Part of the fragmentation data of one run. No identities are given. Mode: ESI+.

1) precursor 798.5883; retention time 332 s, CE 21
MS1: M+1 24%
• 203.0854 — 100
• 484.7876 — 24
• 308.3431 — 22
• 210.0724 — 21
• 570.2480 — 20
• 174.8980 — 20
• 541.5611 — 19
• 286.7017 — 19
• 324.0990 — 19
• 128.8849 — 19
• 132.9360 — 19

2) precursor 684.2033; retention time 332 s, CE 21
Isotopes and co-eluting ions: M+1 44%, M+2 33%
• 684.2027 — 100
• 429.0886 — 32
• 359.0290 — 24
• 355.0692 — 20
• 341.0175 — 15
• 221.0840 — 8
• 73.0467 — 6
• 225.0430 — 5
• 281.0502 — 4
• 299.0599 — 4
• 217.0990 — 4
• 243.7916 — 4
• 643.0197 — 4
• 95.8582 — 4
• 393.8837 — 3
• 524.3954 — 3
• 322.2959 — 3
• 233.8792 — 3

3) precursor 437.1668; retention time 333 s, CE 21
• 238.0799 — 100
• 388.1172 — 66
• 240.0767 — 55
• 239.0771 — 47
• 318.0022 — 40
• 111.9655 — 38
• 74.0965 — 38
• 119.0569 — 36
• 184.0681 — 35
• 237.0788 — 35
• 203.0701 — 34
• 71.9325 — 33
• 286.2822 — 31
• 210.8825 — 30

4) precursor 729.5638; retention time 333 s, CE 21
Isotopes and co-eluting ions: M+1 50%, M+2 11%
• 414.2686 — 100
• 184.0733 — 71
• 413.2655 — 56
• 415.2733 — 54
• 383.1556 — 36
• 384.6867 — 36
• 659.2537 — 31
• 96.1275 — 30
• 281.0088 — 28

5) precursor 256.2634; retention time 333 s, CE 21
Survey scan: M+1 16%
• 256.2633 — 100
• 194.0094 — 2

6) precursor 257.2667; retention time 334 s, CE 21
• 257.2668 — 100
• 195.0128 — 1

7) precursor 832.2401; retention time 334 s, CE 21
• 832.2375 — 100
• 355.0700 — 74
• 203.0855 — 33
• 299.0615 — 21
• 281.0523 — 14
• 415.0367 — 13
• 221.0844 — 12
• 239.0941 — 12
• 149.0450 — 11
• 184.0731 — 10
• 429.0884 — 9
• 359.0288 — 9
• 424.8897 — 8
• 228.8533 — 7
• 458.4066 — 7
• 420.7737 — 7
• 480.9623 — 7

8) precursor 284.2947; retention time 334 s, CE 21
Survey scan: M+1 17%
• 284.2945 — 100

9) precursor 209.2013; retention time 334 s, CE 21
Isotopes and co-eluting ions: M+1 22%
• 209.2010 — 100
• 149.0232 — 10
• 167.0341 — 2

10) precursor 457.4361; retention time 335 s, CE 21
• 74.0964 — 100
• 184.0734 — 21
• 116.8767 — 21
• 52.0694 — 20

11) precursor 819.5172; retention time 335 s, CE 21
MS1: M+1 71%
• 216.2410 — 100
• 264.1004 — 97
• 110.9875 — 95
• 439.4912 — 94

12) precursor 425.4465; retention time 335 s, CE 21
• 158.9640 — 100
• 288.9222 — 32
• 74.9142 — 17
• 149.0238 — 16
• 153.9152 — 16
• 64.9774 — 16
• 300.3405 — 16
• 82.9683 — 15
• 248.8783 — 15

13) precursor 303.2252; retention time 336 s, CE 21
• 102.1277 — 100
• 287.2330 — 56
• 174.0130 — 54
• 237.1333 — 50
• 290.9780 — 47
• 108.8462 — 46

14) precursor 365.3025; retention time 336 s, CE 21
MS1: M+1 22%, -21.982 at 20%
• 365.3024 — 100

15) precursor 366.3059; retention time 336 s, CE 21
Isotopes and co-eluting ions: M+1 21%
• 366.3062 — 100
• 284.2956 — 3
• 144.9531 — 1
• 349.3462 — 1

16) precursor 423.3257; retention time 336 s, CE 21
• 423.3257 — 100
• 354.0908 — 4
• 117.1136 — 4
• 136.0862 — 4
• 157.8250 — 3

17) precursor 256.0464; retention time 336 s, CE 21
• 256.0462 — 100
• 194.0093 — 62
• 88.0756 — 22

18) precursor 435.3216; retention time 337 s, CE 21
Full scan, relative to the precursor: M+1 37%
• 435.3257 — 100
• 237.0794 — 10
• 122.9144 — 6
• 345.6853 — 6
• 388.9600 — 6
• 370.1060 — 5

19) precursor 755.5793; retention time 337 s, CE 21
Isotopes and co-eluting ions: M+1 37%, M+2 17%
• 413.2661 — 100
• 365.3022 — 18
• 203.0851 — 7
• 414.2686 — 3
• 202.0656 — 2
• 301.1413 — 2

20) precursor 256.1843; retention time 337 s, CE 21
• 256.1843 — 100
• 194.0092 — 8
• 88.0757 — 2

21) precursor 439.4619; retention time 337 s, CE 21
• 148.9494 — 100
• 136.9225 — 99
• 181.9897 — 98
• 73.0047 — 96
• 430.9070 — 94
• 115.0438 — 94

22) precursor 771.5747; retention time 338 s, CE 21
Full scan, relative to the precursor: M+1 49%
• 413.2661 — 100
• 414.2691 — 4
• 381.2982 — 3
• 378.0406 — 2
• 81.9063 — 2
• 547.2393 — 2
• 653.3729 — 2
• 399.9215 — 2

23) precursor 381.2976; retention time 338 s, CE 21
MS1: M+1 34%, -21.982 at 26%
• 381.2951 — 100
• 226.9245 — 48
• 257.9608 — 46
• 270.9140 — 46
• 82.8731 — 46
• 75.0809 — 45
• 173.8092 — 45
• 360.0405 — 44
• 81.1127 — 42
• 103.0267 — 42

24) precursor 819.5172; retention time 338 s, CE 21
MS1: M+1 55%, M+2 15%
• 413.2654 — 100
• 644.1044 — 59
• 285.9107 — 56
• 92.0581 — 53

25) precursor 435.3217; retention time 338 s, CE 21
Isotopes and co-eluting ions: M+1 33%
• 149.0234 — 100
• 391.2834 — 94
• 74.0966 — 43
• 167.0334 — 32
• 225.8419 — 27
• 209.1178 — 27
• 257.0825 — 25

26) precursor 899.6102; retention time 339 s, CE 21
• 899.6094 — 100
• 850.8995 — 75
• 851.2403 — 52
• 823.8849 — 50
• 259.2010 — 28
• 775.5175 — 22
• 710.7337 — 20
• 227.1762 — 18
• 336.3199 — 18

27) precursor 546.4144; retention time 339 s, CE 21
• 156.1384 — 100
• 261.2232 — 24
• 62.0477 — 23
• 91.9906 — 21

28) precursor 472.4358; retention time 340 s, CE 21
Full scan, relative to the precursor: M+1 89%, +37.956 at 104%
• 102.1279 — 100
• 414.2689 — 35
• 413.2663 — 29
• 202.0508 — 27
• 358.3647 — 27
• 79.9662 — 25
• 388.9985 — 23

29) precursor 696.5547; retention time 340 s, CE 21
• 413.2666 — 100
• 184.0732 — 48
• 158.9642 — 19
• 421.8605 — 11
• 539.7488 — 11
• 267.1862 — 11
• 354.1628 — 10
• 84.0243 — 10

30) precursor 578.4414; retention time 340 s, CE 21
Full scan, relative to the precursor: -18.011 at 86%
• 184.0733 — 100
• 104.1070 — 77
• 158.9641 — 19
• 560.4063 — 13
• 339.0194 — 12
• 505.0318 — 11
• 149.1295 — 10

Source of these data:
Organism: Homo sapiens; human cytomegalovirus
MS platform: Thermo Orbitrap Exploris 240
Strain: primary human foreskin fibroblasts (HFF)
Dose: 100 ug/mL
Time: 72 hours post infection
Material: cultured primary fibroblast cells
Method: positive mode, reversed phase C18
Treatment: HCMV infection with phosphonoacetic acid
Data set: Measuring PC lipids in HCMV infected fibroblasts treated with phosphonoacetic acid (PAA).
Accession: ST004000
